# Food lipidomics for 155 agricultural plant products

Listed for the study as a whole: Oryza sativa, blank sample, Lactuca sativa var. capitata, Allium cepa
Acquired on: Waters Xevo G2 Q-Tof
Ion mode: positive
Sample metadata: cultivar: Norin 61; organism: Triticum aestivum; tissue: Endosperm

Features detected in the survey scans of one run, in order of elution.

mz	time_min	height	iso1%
293.1868	7.29	1.1e3	-
171.1487	7.29	1.0e3	-
1032.7592	7.31	1.2e3	-
938.7694	7.31	7.2e2	-
163.1326	7.31	6.8e2	-
255.1583	7.35	8.1e2	-
121.1029	7.35	7.2e2	-
833.5764	7.35	6.6e2	-
197.0825	7.35	6.1e2	-
399.3429	7.37	1.0e3	-
213.1193	7.37	1.0e3	-
1039.8213	7.37	9.6e2	-
371.3175	7.37	7.9e2	-
871.7410	7.41	1.1e3	-
801.7549	7.41	6.8e2	-
517.3028	7.41	6.3e2	-
932.7833	7.41	6.0e2	-
800.7362	7.43	1.4e3	-
944.7962	7.43	1.3e3	-
211.1362	7.43	9.8e2	-
959.8178	7.43	8.7e2	-
395.3655	7.43	6.2e2	-
908.8058	7.43	6.0e2	-
802.7591	7.44	1.5e3	-
674.6429	7.44	1.5e3	-
193.1461	7.44	1.0e3	-
1004.8470	7.44	8.5e2	-
931.8219	7.44	8.0e2	-
229.1460	7.47	8.3e2	-
103.1153	7.47	8.2e2	-
985.8216	7.47	8.1e2	58
576.5769	7.47	7.2e2	-
1065.8434	7.47	6.0e2	-
935.7027	7.48	1.6e3	73
919.8057	7.48	1.1e3	-
167.0332	7.48	6.5e2	-
828.7730	7.49	9.2e2	50
928.8038	7.49	7.8e2	-
929.7755	7.51	1.7e3	-
764.6779	7.51	9.7e2	-
